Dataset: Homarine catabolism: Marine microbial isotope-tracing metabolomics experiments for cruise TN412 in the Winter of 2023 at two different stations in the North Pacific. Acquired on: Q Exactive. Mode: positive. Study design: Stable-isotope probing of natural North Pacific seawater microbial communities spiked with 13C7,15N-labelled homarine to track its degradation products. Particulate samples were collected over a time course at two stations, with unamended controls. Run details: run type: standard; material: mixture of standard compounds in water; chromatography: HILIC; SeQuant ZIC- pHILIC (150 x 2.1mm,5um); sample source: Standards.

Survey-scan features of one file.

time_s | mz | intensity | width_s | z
5 | 116.071 | 7.7e4 | 7 | -
6 | 71.061 | 1.5e5 | 5 | -
6 | 136.971 | 1.3e5 | 9 | -
6 | 236.073 | 1.1e5 | 5 | -
6 | 87.056 | 6.0e4 | 10 | -
7 | 174.113 | 1.0e5 | 8 | -
7 | 109.076 | 8.9e4 | 9 | -
7 | 60.082 | 8.8e4 | 19 | -
7 | 160.097 | 7.0e4 | 8 | -
7 | 76.076 | 6.7e4 | 8 | -
8 | 78.956 | 1.3e5 | 8 | -
8 | 66.035 | 8.5e4 | 4 | -
8 | 139.988 | 7.0e4 | 12 | -
8 | 227.294 | 4.7e4 | 10 | -
9 | 363.088 | 1.3e5 | 13 | -
9 | 107.967 | 1.2e5 | 12 | -
10 | 108.081 | 9.0e4 | 23 | -
10 | 123.958 | 2.9e4 | 10 | -
11 | 212.033 | 7.0e4 | 6 | -
11 | 122.097 | 6.3e4 | 27 | -
11 | 319.895 | 5.3e4 | 17 | -
11 | 184.920 | 4.9e4 | 11 | -
12 | 274.910 | 1.4e5 | 18 | -
12 | 340.882 | 5.1e4 | 5 | -
13 | 113.118 | 5.7e4 | 7 | -
13 | 460.270 | 5.5e4 | 7 | -
13 | 142.052 | 4.6e4 | 9 | -
13 | 142.123 | 4.1e4 | 23 | -
13 | 129.957 | 4.0e4 | 7 | -
13 | 146.926 | 3.5e4 | 9 | -
13 | 147.102 | 3.2e4 | 13 | -
14 | 64.016 | 1.0e5 | 9 | -
14 | 383.218 | 3.8e4 | 16 | -
14 | 343.295 | 3.6e4 | 10 | -
14 | 228.232 | 3.5e4 | 14 | -
15 | 149.117 | 1.1e5 | 102 | -
15 | 492.324 | 4.3e4 | 11 | -
15 | 91.042 | 2.5e4 | 12 | -
16 | 292.908 | 4.9e4 | 43 | -
18 | 95.024 | 9.3e4 | 11 | -
18 | 521.358 | 7.9e4 | 62 | -
18 | 105.045 | 6.1e4 | 34 | -
18 | 193.002 | 3.1e4 | 19 | -
18 | 117.066 | 3.1e4 | 12 | -
18 | 240.181 | 3.0e4 | 5 | -
19 | 250.892 | 5.5e4 | 28 | -
19 | 130.065 | 3.5e4 | 10 | -
19 | 136.112 | 3.4e4 | 23 | -
19 | 199.049 | 3.2e4 | 16 | -
19 | 324.217 | 2.3e4 | 9 | -
20 | 384.358 | 3.6e4 | 45 | -
20 | 239.149 | 3.2e4 | 13 | -
20 | 127.087 | 2.8e4 | 10 | -
22 | 88.113 | 1.2e5 | 88 | -
22 | 118.123 | 4.3e4 | 17 | -
22 | 227.285 | 2.6e4 | 9 | -
23 | 195.123 | 4.8e4 | 8 | -
23 | 135.102 | 4.3e4 | 13 | -
23 | 147.959 | 2.5e4 | 11 | -
23 | 241.059 | 3.4e4 | 21 | -
25 | 111.056 | 3.4e4 | 11 | -
25 | 117.102 | 2.4e4 | 7 | -
26 | 435.182 | 1.3e5 | 40 | -
27 | 398.169 | 3.7e4 | 19 | -
27 | 160.901 | 3.0e4 | 6 | -
27 | 82.066 | 2.8e4 | 15 | -
27 | 355.935 | 2.4e4 | 7 | -
28 | 193.095 | 3.9e4 | 19 | -
28 | 213.064 | 3.6e4 | 21 | -
28 | 318.900 | 3.2e4 | 14 | -
28 | 141.113 | 2.5e4 | 6 | -
28 | 73.532 | 2.4e4 | 13 | -
29 | 116.017 | 5.0e4 | 68 | -
29 | 182.165 | 2.4e4 | 10 | -
29 | 101.108 | 2.4e4 | 19 | -
30 | 362.093 | 1.4e5 | 54 | -
30 | 358.234 | 1.2e5 | 84 | -
30 | 228.232 | 4.1e4 | 9 | -
30 | 107.071 | 3.5e4 | 7 | -
31 | 407.150 | 8.3e4 | 28 | -
31 | 112.175 | 3.3e4 | 25 | -
31 | 207.018 | 2.9e4 | 24 | -
31 | 93.045 | 2.7e4 | 9 | -
32 | 116.071 | 3.3e4 | 10 | -
32 | 114.128 | 2.8e4 | 12 | -
32 | 217.107 | 2.8e4 | 10 | -
32 | 296.918 | 2.7e4 | 9 | -
32 | 215.164 | 2.4e4 | 10 | -
33 | 156.991 | 3.0e4 | 18 | -
34 | 149.014 | 4.1e4 | 70 | -
34 | 290.884 | 4.0e4 | 28 | -
34 | 335.978 | 3.2e4 | 7 | -
35 | 84.081 | 2.6e4 | 9 | -
36 | 313.996 | 5.3e4 | 50 | -
36 | 152.047 | 3.4e4 | 31 | -
36 | 141.113 | 2.6e4 | 7 | -
36 | 334.944 | 2.5e4 | 9 | -
37 | 146.926 | 2.7e4 | 19 | -
37 | 101.071 | 2.6e4 | 12 | -
39 | 95.061 | 1.5e5 | 122 | -
39 | 310.061 | 6.5e4 | 15 | -
39 | 270.148 | 2.8e4 | 10 | -
39 | 117.102 | 2.7e4 | 8 | -
39 | 708.511 | 2.5e4 | 10 | -
39 | 112.421 | 4.1e4 | 7 | -
39 | 239.149 | 2.9e4 | 9 | -
39 | 82.053 | 2.9e4 | 5 | -
39 | 160.901 | 2.7e4 | 10 | -
39 | 169.122 | 2.5e4 | 9 | -
40 | 492.324 | 4.4e4 | 60 | -
41 | 60.064 | 4.3e4 | 67 | -
41 | 109.102 | 3.1e4 | 20 | -
41 | 273.127 | 2.6e4 | 8 | -
42 | 199.049 | 3.0e4 | 9 | -
42 | 103.087 | 2.9e4 | 11 | -
43 | 153.139 | 4.0e4 | 22 | -
43 | 77.039 | 3.3e4 | 30 | -
43 | 336.326 | 3.1e4 | 11 | -
43 | 93.045 | 2.7e4 | 22 | -
43 | 65.027 | 2.6e4 | 6 | -
43 | 304.248 | 2.5e4 | 11 | -
43 | 174.113 | 2.2e4 | 15 | -
44 | 241.060 | 3.8e4 | 30 | -
44 | 233.112 | 3.5e4 | 8 | -
44 | 244.264 | 2.8e4 | 9 | -
44 | 306.181 | 2.7e4 | 8 | -
45 | 429.279 | 6.8e4 | 48 | -
45 | 199.181 | 3.5e4 | 10 | -
45 | 358.201 | 3.4e4 | 35 | -
45 | 196.080 | 2.4e4 | 8 | -
46 | 217.089 | 3.1e4 | 6 | -
48 | 67.055 | 6.6e4 | 37 | -
48 | 236.073 | 3.5e4 | 22 | -
48 | 334.944 | 3.2e4 | 21 | -
49 | 112.087 | 7.3e4 | 101 | -
49 | 166.065 | 6.4e4 | 73 | -
49 | 286.117 | 5.6e4 | 43 | -
49 | 105.045 | 4.4e4 | 25 | -
49 | 158.154 | 2.9e4 | 5 | -
50 | 66.035 | 5.0e4 | 32 | -
50 | 165.068 | 4.9e4 | 47 | -
50 | 315.301 | 4.5e4 | 89 | -
50 | 101.071 | 2.7e4 | 7 | -
51 | 285.181 | 3.0e4 | 17 | -
52 | 256.059 | 3.6e4 | 9 | -
52 | 152.047 | 3.5e4 | 16 | -
52 | 117.066 | 2.8e4 | 27 | -
53 | 279.159 | 3.2e4 | 17 | -
53 | 142.004 | 2.4e4 | 7 | -
53 | 218.212 | 2.2e4 | 8 | -
54 | 94.547 | 4.0e4 | 21 | -
54 | 103.087 | 3.3e4 | 43 | -
54 | 141.139 | 2.3e4 | 9 | -
54 | 168.069 | 2.6e4 | 10 | -
55 | 73.077 | 3.5e4 | 31 | -
55 | 116.071 | 3.2e4 | 10 | -
55 | 65.027 | 3.1e4 | 14 | -
55 | 89.072 | 3.0e4 | 30 | -
55 | 106.053 | 2.8e4 | 8 | -
55 | 335.978 | 2.6e4 | 9 | -
55 | 110.072 | 2.5e4 | 12 | -
55 | 115.076 | 2.4e4 | 12 | -
55 | 123.915 | 2.3e4 | 15 | -
56 | 357.967 | 2.8e4 | 4 | -
56 | 87.056 | 2.7e4 | 21 | -
57 | 195.088 | 4.3e4 | 73 | -
57 | 217.107 | 3.7e4 | 9 | -
57 | 138.969 | 2.8e4 | 18 | -
57 | 159.031 | 2.3e4 | 7 | -
57 | 136.971 | 2.2e4 | 12 | -
58 | 474.201 | 3.9e4 | 58 | -
58 | 230.140 | 2.9e4 | 10 | -
58 | 288.290 | 2.3e4 | 7 | -
59 | 95.025 | 1.2e5 | 159 | -
59 | 73.065 | 1.1e5 | 85 | -
59 | 398.994 | 3.4e4 | 18 | -
59 | 228.232 | 3.1e4 | 4 | -
60 | 91.042 | 3.1e4 | 10 | -
61 | 143.049 | 2.2e4 | 9 | -
62 | 343.295 | 4.7e4 | 63 | -
62 | 117.102 | 3.0e4 | 15 | -
62 | 226.180 | 3.0e4 | 9 | -
62 | 160.097 | 2.3e4 | 9 | -
63 | 82.053 | 3.1e4 | 8 | -
65 | 325.080 | 3.1e4 | 9 | -
65 | 234.185 | 2.7e4 | 18 | -
66 | 233.112 | 2.6e4 | 33 | -
66 | 84.081 | 2.5e4 | 14 | -
66 | 177.055 | 2.4e4 | 14 | -
67 | 286.213 | 6.2e4 | 29 | -
68 | 270.148 | 3.6e4 | 13 | -
68 | 109.102 | 3.5e4 | 14 | -
68 | 256.165 | 2.5e4 | 27 | -
69 | 136.112 | 3.0e4 | 6 | -
69 | 258.157 | 2.8e4 | 10 | -
69 | 95.019 | 2.8e4 | 16 | -
70 | 398.994 | 3.2e4 | 19 | -
70 | 433.254 | 3.2e4 | 10 | -
70 | 112.025 | 2.9e4 | 10 | -
70 | 158.165 | 2.9e4 | 6 | -
72 | 107.967 | 3.9e4 | 25 | -
72 | 568.406 | 6.5e4 | 8 | -
72 | 554.176 | 4.9e4 | 7 | -
72 | 335.978 | 3.4e4 | 19 | -
72 | 318.028 | 3.2e4 | 22 | -
72 | 359.237 | 2.9e4 | 13 | -
72 | 196.080 | 2.5e4 | 5 | -
72 | 136.971 | 2.5e4 | 9 | -
73 | 584.401 | 7.9e4 | 9 | -
73 | 334.944 | 3.7e4 | 9 | -
73 | 628.195 | 3.5e4 | 5 | -
73 | 167.154 | 3.3e4 | 25 | -
73 | 239.149 | 3.2e4 | 17 | -
73 | 389.112 | 3.0e4 | 6 | -
73 | 169.122 | 2.4e4 | 9 | -
74 | 496.348 | 6.1e4 | 9 | -
74 | 565.145 | 2.8e4 | 12 | -
75 | 297.082 | 4.8e4 | 8 | -
75 | 223.064 | 3.9e4 | 13 | -
75 | 202.918 | 3.1e4 | 5 | -
75 | 274.057 | 2.5e4 | 11 | -
77 | 594.170 | 7.2e4 | 13 | -
77 | 279.160 | 3.4e4 | 9 | -
77 | 68.050 | 3.3e4 | 8 | -
78 | 312.229 | 5.1e4 | 9 | -
78 | 97.089 | 4.0e4 | 12 | -
78 | 164.136 | 2.3e4 | 7 | -
79 | 256.059 | 3.3e4 | 18 | -
79 | 310.926 | 2.5e4 | 5 | -
80 | 436.342 | 6.7e4 | 82 | -
80 | 177.055 | 3.3e4 | 16 | -
80 | 595.173 | 3.1e4 | 12 | -
80 | 357.967 | 2.8e4 | 7 | -
81 | 564.143 | 1.3e5 | 16 | -
81 | 593.177 | 1.2e5 | 14 | -
81 | 94.546 | 5.1e4 | 15 | -
81 | 236.073 | 3.3e4 | 25 | -
82 | 101.071 | 2.8e4 | 10 | -
83 | 141.051 | 1.3e5 | 22 | -
83 | 166.975 | 3.2e4 | 30 | -
84 | 322.223 | 1.3e5 | 21 | -
84 | 432.238 | 8.6e4 | 19 | -
84 | 460.269 | 6.4e4 | 26 | -
84 | 112.421 | 5.1e4 | 8 | -
84 | 708.511 | 4.0e4 | 23 | -
84 | 141.114 | 3.4e4 | 20 | -
84 | 334.150 | 3.2e4 | 10 | -
84 | 104.037 | 3.0e4 | 25 | -
84 | 168.069 | 2.6e4 | 9 | -
85 | 356.156 | 1.3e5 | 17 | -
85 | 163.075 | 2.6e4 | 5 | -
86 | 193.095 | 3.5e4 | 13 | -
86 | 199.181 | 3.1e4 | 33 | -
87 | 133.032 | 7.0e4 | 10 | -
87 | 283.067 | 6.3e4 | 11 | -
87 | 459.055 | 4.3e4 | 9 | -
87 | 334.944 | 3.5e4 | 11 | -
87 | 437.074 | 1.5e5 | 10 | -
87 | 276.181 | 4.5e4 | 40 | -
87 | 488.181 | 4.5e4 | 22 | -
87 | 112.050 | 3.5e4 | 7 | -
87 | 256.165 | 3.1e4 | 7 | -
87 | 105.074 | 2.6e4 | 10 | -
88 | 415.091 | 1.1e5 | 10 | -
88 | 265.056 | 1.0e5 | 9 | -
88 | 340.268 | 9.5e4 | 99 | -
88 | 608.169 | 9.1e4 | 13 | -
88 | 274.274 | 7.8e4 | 74 | -
88 | 222.170 | 6.5e4 | 9 | -
88 | 348.165 | 5.1e4 | 14 | -
88 | 112.175 | 5.0e4 | 7 | -
88 | 191.118 | 3.8e4 | 16 | -
88 | 142.086 | 3.8e4 | 41 | -
88 | 267.952 | 3.5e4 | 5 | -
88 | 112.025 | 2.6e4 | 14 | -
88 | 61.011 | 2.2e4 | 6 | -
89 | 370.135 | 1.4e5 | 8 | 1
89 | 205.144 | 1.1e5 | 12 | -
89 | 231.123 | 4.6e4 | 20 | -
89 | 563.111 | 4.2e4 | 10 | -
89 | 290.160 | 3.6e4 | 16 | -
89 | 320.134 | 3.5e4 | 7 | -
89 | 101.024 | 3.1e4 | 8 | -
89 | 87.056 | 2.5e4 | 13 | -
90 | 98.985 | 4.6e4 | 29 | -
90 | 165.068 | 4.2e4 | 27 | -
90 | 424.290 | 3.9e4 | 11 | -
90 | 213.093 | 2.9e4 | 7 | -
90 | 115.095 | 2.8e4 | 5 | -
91 | 276.144 | 1.5e5 | 11 | -
91 | 71.050 | 1.2e5 | 12 | -
91 | 199.169 | 4.3e4 | 63 | -
91 | 106.066 | 4.1e4 | 25 | -
91 | 239.149 | 3.9e4 | 35 | -
91 | 304.176 | 3.2e4 | 15 | -
91 | 288.944 | 2.4e4 | 11 | -
92 | 266.242 | 1.3e5 | 11 | -
92 | 129.055 | 8.1e4 | 8 | -
92 | 293.179 | 6.4e4 | 11 | -
92 | 204.123 | 6.1e4 | 11 | -
92 | 306.155 | 5.4e4 | 28 | -
92 | 153.139 | 4.5e4 | 39 | -
92 | 450.233 | 4.5e4 | 7 | -
92 | 195.088 | 4.3e4 | 16 | -
92 | 346.222 | 4.0e4 | 8 | -
92 | 171.153 | 2.9e4 | 4 | -
92 | 336.228 | 2.8e4 | 11 | -
93 | 335.206 | 1.4e5 | 10 | -
93 | 175.179 | 8.6e4 | 9 | -
93 | 261.133 | 7.4e4 | 10 | -
93 | 187.097 | 7.1e4 | 7 | -
93 | 277.155 | 6.9e4 | 14 | -
93 | 296.243 | 6.1e4 | 11 | -
93 | 171.138 | 2.9e4 | 33 | -
94 | 336.238 | 1.4e5 | 17 | -
94 | 408.223 | 8.4e4 | 17 | -
94 | 206.102 | 6.3e4 | 10 | -
94 | 262.217 | 5.0e4 | 10 | -
94 | 366.176 | 4.8e4 | 13 | -
94 | 410.239 | 3.5e4 | 10 | -
94 | 336.326 | 3.4e4 | 34 | -
94 | 256.059 | 3.3e4 | 12 | -
94 | 139.988 | 3.3e4 | 22 | -
94 | 318.155 | 3.2e4 | 12 | -
95 | 217.160 | 1.3e5 | 11 | -
95 | 268.212 | 1.3e5 | 13 | -
95 | 151.097 | 1.2e5 | 11 | -
95 | 158.154 | 6.5e4 | 14 | -
95 | 291.180 | 6.2e4 | 17 | -
95 | 232.154 | 6.2e4 | 11 | -
95 | 378.176 | 6.1e4 | 14 | -
95 | 378.212 | 6.1e4 | 14 | -
95 | 555.203 | 4.3e4 | 9 | -
95 | 350.218 | 3.9e4 | 11 | -
95 | 436.218 | 3.6e4 | 11 | -
95 | 216.095 | 3.1e4 | 37 | -
95 | 330.227 | 3.1e4 | 8 | -
95 | 89.071 | 2.8e4 | 17 | -
95 | 168.069 | 2.7e4 | 9 | -
95 | 346.186 | 2.7e4 | 8 | -
96 | 352.197 | 1.0e5 | 13 | -
96 | 180.159 | 8.4e4 | 12 | -
96 | 166.098 | 5.3e4 | 73 | -
96 | 218.139 | 5.2e4 | 8 | -
96 | 241.134 | 4.9e4 | 17 | -
96 | 113.060 | 4.8e4 | 10 | -
97 | 348.202 | 1.3e5 | 15 | -
97 | 119.071 | 1.1e5 | 7 | -
97 | 89.060 | 7.0e4 | 13 | -
97 | 254.136 | 4.5e4 | 8 | -
97 | 368.218 | 3.3e4 | 6 | -
97 | 234.186 | 2.8e4 | 9 | -
98 | 201.076 | 1.5e5 | 8 | -
98 | 338.218 | 8.4e4 | 8 | -
98 | 422.265 | 6.2e4 | 14 | -
98 | 197.165 | 5.5e4 | 13 | -
98 | 244.155 | 5.3e4 | 6 | -
98 | 128.071 | 4.9e4 | 30 | -
98 | 274.165 | 4.3e4 | 13 | -
98 | 187.060 | 3.5e4 | 6 | -
98 | 197.117 | 3.4e4 | 14 | -
98 | 97.076 | 3.1e4 | 8 | -
99 | 103.039 | 1.0e5 | 7 | -
99 | 338.181 | 7.7e4 | 8 | -
99 | 165.195 | 6.9e4 | 10 | -
99 | 132.074 | 6.6e4 | 7 | -
99 | 131.090 | 5.9e4 | 8 | -
99 | 111.056 | 4.4e4 | 91 | -
99 | 406.207 | 4.2e4 | 11 | -
99 | 377.192 | 3.9e4 | 5 | -
99 | 166.975 | 3.4e4 | 9 | -
99 | 166.046 | 3.4e4 | 11 | -
99 | 112.200 | 3.1e4 | 111 | -
100 | 151.179 | 7.3e4 | 8 | -
100 | 285.131 | 5.4e4 | 7 | -
100 | 165.114 | 5.1e4 | 39 | -
100 | 107.071 | 5.1e4 | 35 | -
100 | 285.140 | 4.9e4 | 22 | -
100 | 279.093 | 4.7e4 | 24 | -
100 | 392.228 | 4.5e4 | 13 | -
100 | 245.113 | 4.2e4 | 6 | -
100 | 129.091 | 4.0e4 | 20 | -
100 | 226.937 | 3.8e4 | 13 | -
100 | 228.232 | 3.3e4 | 8 | -
100 | 340.233 | 3.1e4 | 8 | -
100 | 324.217 | 2.4e4 | 12 | -
100 | 264.144 | 6.9e4 | 21 | -
100 | 105.045 | 5.2e4 | 81 | -
100 | 251.985 | 4.0e4 | 49 | -
100 | 257.100 | 3.9e4 | 8 | -
100 | 109.102 | 3.6e4 | 15 | -
100 | 160.097 | 3.5e4 | 6 | -
102 | 324.181 | 5.6e4 | 7 | -
102 | 482.282 | 4.7e4 | 11 | -
102 | 338.056 | 4.5e4 | 53 | -
102 | 82.066 | 4.3e4 | 58 | -
102 | 168.946 | 4.1e4 | 8 | -
102 | 158.118 | 3.7e4 | 15 | -
102 | 157.134 | 8.0e4 | 13 | -
102 | 229.172 | 7.7e4 | 18 | -
